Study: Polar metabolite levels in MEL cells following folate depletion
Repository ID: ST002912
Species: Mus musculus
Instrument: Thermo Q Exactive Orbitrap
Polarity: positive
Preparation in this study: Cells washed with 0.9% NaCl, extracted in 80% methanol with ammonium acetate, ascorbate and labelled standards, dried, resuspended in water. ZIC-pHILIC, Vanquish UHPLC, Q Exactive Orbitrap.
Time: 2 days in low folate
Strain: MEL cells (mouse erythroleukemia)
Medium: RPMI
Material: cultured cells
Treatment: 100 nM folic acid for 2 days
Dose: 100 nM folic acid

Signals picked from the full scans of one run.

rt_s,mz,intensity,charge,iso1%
263,148.025,7.3e4,-,-
264,174.076,2.6e5,-,-
264,130.050,1.8e5,-,-
265,138.034,2.3e5,-,-
265,550.628,9.5e4,-,-
265,368.153,6.9e4,-,-
265,320.096,6.9e4,-,-
267,191.048,5.4e5,-,-
267,176.037,2.4e5,-,-
267,222.122,2.0e5,-,-
267,316.150,1.3e5,-,-
267,291.172,1.2e5,1,11
267,137.065,9.1e4,-,-
267,174.998,8.9e4,-,-
268,220.109,1.6e5,-,-
268,324.091,1.3e5,-,-
268,260.160,1.1e5,-,-
270,247.166,7.5e4,-,-
271,298.114,5.8e5,1,12
271,218.138,5.7e5,1,13
271,196.083,4.2e5,-,-
271,202.107,3.0e5,-,-
271,369.149,2.4e5,1,30
271,217.082,2.2e5,-,-
271,265.175,2.1e5,-,-
271,246.114,1.6e5,-,-
271,178.072,1.6e5,-,-
271,88.021,1.4e5,-,-
271,178.053,1.1e5,-,-
271,223.107,1.0e5,-,-
271,243.103,9.3e4,-,-
271,125.107,7.5e4,-,-
271,163.133,7.3e4,-,-
273,73.076,3.9e5,-,-
273,143.154,3.5e5,-,-
273,112.087,3.1e5,-,-
273,137.082,2.9e5,-,-
273,129.104,2.8e5,-,-
273,98.071,2.1e5,-,-
273,113.071,8.3e4,-,-
274,146.117,2.2e5,-,-
274,358.201,1.4e5,-,-
276,326.145,1.1e5,-,-
277,98.096,7.5e4,-,-
278,281.099,9.0e5,1,11
278,290.153,6.8e5,-,-
278,118.082,3.2e5,-,-
278,267.008,3.1e5,-,-
278,162.998,3.0e5,-,-
278,361.173,3.0e5,-,-
278,336.195,2.4e5,-,-
278,240.071,2.1e5,-,-
278,647.458,1.8e5,-,-
278,361.208,1.0e5,-,-
278,290.058,9.4e4,-,-
278,115.086,8.2e4,-,-
278,258.170,8.1e4,-,-
278,282.150,7.7e4,-,-
278,123.040,7.7e4,-,-
280,234.982,2.5e5,-,-
280,331.197,9.0e4,-,-
280,298.139,7.4e4,-,-
280,316.211,6.9e4,-,-
280,297.242,6.9e4,-,-
281,210.133,5.0e5,-,-
281,114.066,1.9e5,-,-
281,236.164,9.5e4,-,-
281,454.419,8.0e4,-,-
281,238.180,6.9e4,-,-
283,289.055,7.6e5,-,-
283,334.113,7.1e5,1,16
283,139.067,2.6e5,-,-
283,117.089,2.0e5,-,-
283,251.981,1.6e5,-,-
283,247.091,1.5e5,-,-
283,245.026,1.4e5,-,-
283,116.079,1.4e5,-,-
283,234.166,1.2e5,-,-
283,103.955,1.1e5,-,-
283,139.018,1.0e5,-,-
283,311.037,9.5e4,-,-
283,282.982,8.2e4,-,-
283,327.264,8.1e4,-,-
283,302.232,7.6e4,-,-
283,222.149,7.6e4,-,-
283,763.592,7.5e4,-,-
284,85.076,3.2e5,-,-
284,328.172,1.5e5,-,-
284,240.142,1.2e5,-,-
284,269.211,1.2e5,-,-
284,291.156,1.1e5,-,-
284,221.115,1.0e5,-,-
284,202.034,9.0e4,-,-
286,216.142,2.6e5,-,-
286,193.083,2.2e5,-,-
286,148.025,1.0e5,-,-
286,281.174,7.4e4,-,-
286,206.048,7.4e4,-,-
287,229.154,4.7e5,-,-
287,267.077,2.2e5,-,-
287,620.436,1.3e5,-,-
287,91.743,8.5e4,-,-
287,184.133,8.4e4,-,-
287,170.117,7.8e4,-,-
287,328.150,7.4e4,-,-
287,648.461,7.4e4,-,-
289,391.218,1.6e5,-,-
289,471.105,1.0e5,-,-
289,358.252,8.5e4,-,-
289,359.204,7.9e4,-,-
289,254.175,7.4e4,-,-
289,137.065,7.3e4,-,-
290,227.139,7.6e5,1,14
290,663.453,2.0e5,-,-
290,806.567,1.1e5,-,-
290,179.128,1.1e5,-,-
290,250.051,1.0e5,-,-
290,789.616,9.8e4,-,-
290,814.631,9.0e4,-,-
290,357.249,4.7e5,-,-
291,140.079,2.8e5,-,-
291,103.054,2.3e5,-,-
291,175.116,2.0e5,-,-
291,420.201,1.9e5,-,-
291,227.084,1.8e5,-,-
291,206.066,1.5e5,-,-
291,417.040,1.5e5,-,-
291,131.049,1.3e5,-,-
291,258.074,1.2e5,-,-
291,692.557,1.2e5,-,-
291,184.097,1.1e5,-,-
291,286.139,1.0e5,-,-
291,416.050,1.0e5,-,-
291,811.668,9.9e4,-,-
291,780.551,9.3e4,-,-
291,211.169,8.9e4,-,-
291,732.588,8.4e4,-,-
291,404.217,7.8e4,-,-
291,740.522,7.7e4,-,-
293,128.101,7.8e5,-,-
293,111.081,4.4e5,-,-
293,176.106,3.1e5,-,-
293,149.060,2.9e5,-,-
293,220.077,2.7e5,-,-
293,158.090,2.4e5,-,-
293,171.103,2.3e5,-,-
293,415.211,1.5e5,1,30
293,308.043,1.2e5,-,-
293,773.587,9.4e4,-,-
293,111.055,7.2e4,-,-
293,254.175,6.8e4,-,-
293,410.174,1.7e5,1,33
294,125.071,4.5e5,-,-
294,708.511,3.3e5,-,-
294,116.053,1.6e5,-,-
294,245.059,1.1e5,-,-
294,114.073,1.1e5,-,-
294,125.107,1.0e5,-,-
294,198.095,1.0e5,-,-
294,255.087,8.3e4,-,-
294,310.310,8.0e4,-,-
294,735.570,7.9e4,-,-
294,156.077,7.9e4,-,-
294,70.065,7.5e4,-,-
294,354.124,7.2e4,-,-
294,156.138,6.9e4,-,-
296,210.050,2.5e5,-,-
296,178.118,2.1e5,-,-
296,167.083,1.3e5,-,-
296,188.068,8.4e4,-,-
296,260.070,7.2e4,-,-
296,255.145,7.1e4,-,-
297,176.122,2.6e5,-,-
297,157.170,9.0e4,-,-
297,117.138,8.7e4,-,-
297,247.166,8.6e4,-,-
297,176.176,8.2e4,-,-
297,756.552,7.9e4,-,-
297,184.133,7.6e4,-,-
297,75.100,7.5e4,-,-
299,169.084,2.2e5,-,-
299,709.515,1.9e5,-,-
299,290.134,1.7e5,-,-
299,150.112,1.0e5,-,-
299,814.631,9.0e4,-,-
299,151.012,8.4e4,-,-
299,718.537,8.2e4,-,-
299,238.180,8.0e4,-,-
302,254.124,6.1e5,1,10
302,253.117,4.2e5,-,-
302,270.119,3.2e5,-,-
302,335.192,2.0e5,-,-
302,269.135,1.6e5,-,-
303,137.065,7.0e4,-,-
304,204.087,2.6e5,-,-
306,235.913,9.3e4,-,-
306,336.310,7.7e4,-,-
307,189.073,1.5e5,-,-
307,155.056,1.0e5,-,-
309,139.098,6.8e5,-,-
309,212.149,1.2e5,-,-
309,364.136,1.1e5,-,-
310,85.076,1.2e5,-,-
310,148.025,7.9e4,-,-
312,122.071,1.3e5,-,-
312,145.097,1.0e5,-,-
312,195.088,7.1e4,-,-
313,139.018,1.0e5,-,-
313,233.914,9.4e4,-,-
313,245.222,8.6e4,-,-
316,182.103,8.9e4,-,-
318,73.076,2.9e5,-,-
318,187.120,1.7e5,-,-
318,120.102,1.1e5,-,-
318,138.066,9.3e4,-,-
318,198.112,8.9e4,-,-
318,152.082,7.5e4,-,-
318,169.097,7.2e4,-,-
319,228.098,8.5e5,1,11
319,137.046,6.6e5,-,-
319,240.142,1.1e5,-,-
319,127.123,1.0e5,-,-
319,164.044,9.4e4,-,-
319,180.102,8.5e4,-,-
319,170.117,7.2e4,-,-
319,145.985,6.9e4,-,-
319,455.188,2.1e5,-,-
320,383.399,8.0e5,1,26
320,140.126,2.1e5,-,-
320,250.079,9.1e4,-,-
322,228.142,7.4e4,-,-
322,112.095,7.1e4,-,-
323,156.102,7.9e4,-,-
323,120.065,7.3e4,-,-
325,173.092,2.9e5,-,-
325,227.102,8.7e4,-,-
325,570.457,8.1e4,-,-
325,268.140,7.5e4,-,-
326,273.157,1.8e5,-,-
326,692.558,7.6e4,-,-
328,132.096,2.1e5,-,-
328,139.112,9.6e4,-,-
328,111.055,9.3e4,-,-
328,192.065,8.7e4,-,-
328,200.092,8.0e4,-,-
328,230.175,7.7e4,-,-
328,277.199,1.2e5,-,-
329,210.196,7.6e5,-,-
329,209.092,5.6e5,-,-
329,112.087,5.3e5,-,-
329,172.115,5.1e5,-,-
329,104.070,5.1e5,-,-
329,234.077,4.8e5,-,-
329,176.066,4.5e5,-,-
329,194.084,4.2e5,-,-
329,140.082,3.6e5,-,-
329,132.097,3.4e5,-,-
329,137.082,3.1e5,-,-
329,165.113,2.2e5,-,-
329,174.998,2.1e5,-,-
329,166.097,1.9e5,-,-
329,122.071,1.6e5,-,-
329,145.097,1.5e5,-,-
329,391.218,1.4e5,-,-
329,308.117,1.4e5,-,-
329,707.540,1.2e5,-,-
329,181.108,1.2e5,-,-
329,269.124,1.2e5,-,-
329,195.088,1.1e5,-,-
329,132.142,1.0e5,-,-
329,810.597,1.0e5,-,-
329,261.121,9.9e4,-,-
329,217.119,9.9e4,-,-
329,127.086,9.4e4,-,-
329,148.097,9.0e4,-,-
329,163.133,8.7e4,-,-
329,705.524,8.2e4,-,-
329,114.055,8.1e4,-,-
329,259.130,8.0e4,-,-
329,142.086,7.9e4,-,-
329,172.097,7.7e4,-,-
331,89.071,1.8e5,-,-
331,168.138,1.7e5,-,-
331,332.145,1.6e5,-,-
331,188.092,1.4e5,-,-
331,156.077,1.2e5,-,-
331,163.098,1.2e5,-,-
331,101.071,1.1e5,-,-
331,246.133,1.0e5,-,-
331,517.421,1.0e5,-,-
331,359.289,8.7e4,-,-
331,129.066,8.7e4,-,-
331,202.108,8.6e4,-,-
331,814.629,8.3e4,-,-
331,806.567,7.6e4,-,-
331,259.118,7.2e4,-,-
332,243.170,3.9e5,-,-
332,252.102,2.4e5,-,-
332,745.592,2.1e5,-,-
332,133.099,2.0e5,-,-
332,346.160,1.9e5,-,-
332,138.122,1.7e5,-,-
332,255.145,1.2e5,-,-
332,228.123,1.1e5,-,-
332,290.123,1.0e5,-,-
332,789.616,9.4e4,-,-
332,814.686,9.1e4,-,-
332,144.102,8.9e4,-,-
332,253.979,8.2e4,-,-
332,809.586,7.8e4,-,-
332,258.108,7.4e4,-,-
332,75.100,7.4e4,-,-
332,228.142,7.1e4,-,-
332,183.083,7.0e4,-,-
332,771.607,7.0e4,-,-
333,276.195,5.8e5,-,-
333,190.107,5.2e5,-,-
333,221.092,3.4e5,-,-
333,330.059,1.5e5,-,-
333,126.066,1.3e5,-,-
333,216.058,1.2e5,-,-
333,720.587,1.2e5,-,-
333,189.087,1.2e5,-,-
333,141.123,1.1e5,-,-
333,83.060,1.1e5,-,-
333,187.108,1.0e5,-,-
333,756.552,9.3e4,-,-
333,209.068,8.6e4,-,-
333,148.025,7.8e4,-,-
333,294.181,6.8e4,-,-
335,370.233,3.0e5,-,-
335,73.076,2.7e5,-,-
335,87.092,1.5e5,-,-
335,198.112,1.0e5,-,-
335,342.169,1.0e5,-,-
335,98.096,9.4e4,-,-
335,203.103,9.2e4,-,-
335,169.133,9.0e4,-,-
335,184.133,8.4e4,-,-
335,170.117,7.9e4,-,-
335,421.229,7.5e4,-,-
335,236.124,7.4e4,-,-
335,774.597,7.1e4,-,-
335,211.169,6.9e4,-,-
336,469.436,2.4e5,1,36
336,250.050,1.1e5,-,-
336,158.117,1.1e5,-,-
336,155.107,9.1e4,-,-
336,369.213,8.4e4,-,-
336,125.107,6.8e4,-,-
338,260.107,3.2e5,-,-
338,288.119,7.7e4,-,-
338,142.123,7.0e4,-,-
338,136.021,6.9e4,-,-
339,167.154,3.8e5,-,-
339,281.085,3.6e5,-,-
339,132.108,1.6e5,-,-
339,747.572,1.1e5,-,-
339,570.457,1.0e5,-,-
339,242.077,8.8e4,-,-
341,193.064,1.8e5,-,-
341,116.126,1.4e5,-,-
341,218.102,1.1e5,-,-
341,157.170,9.4e4,-,-
342,84.055,2.7e5,-,-
342,290.269,9.8e4,-,-
342,180.102,7.5e4,-,-
342,117.138,7.3e4,-,-
343,212.164,1.3e5,-,-
343,88.050,9.9e4,-,-
343,242.094,8.8e4,-,-
343,286.212,7.6e4,-,-
343,328.222,7.6e4,-,-
343,131.118,7.3e4,-,-
343,128.045,7.2e4,-,-
345,344.163,3.9e5,-,-
345,183.168,1.5e5,-,-
345,217.095,1.4e5,-,-
345,217.191,1.4e5,-,-
345,320.071,1.1e5,-,-
346,162.068,3.4e5,-,-
346,100.112,1.1e5,-,-
346,103.955,1.1e5,-,-
346,125.107,8.5e4,-,-
346,397.378,7.8e4,-,-
346,102.055,7.0e4,-,-
348,240.142,1.0e5,-,-
348,233.914,9.0e4,-,-
348,171.185,7.6e4,-,-
348,205.082,7.5e4,-,-
348,150.027,7.3e4,-,-
349,123.040,9.0e4,-,-
349,311.185,7.4e4,-,-
351,372.237,2.2e5,-,-
351,360.977,1.1e5,-,-
351,235.913,8.2e4,-,-
351,180.102,8.1e4,-,-
351,170.117,7.5e4,-,-
352,162.068,5.0e5,-,-
352,130.086,3.3e5,-,-
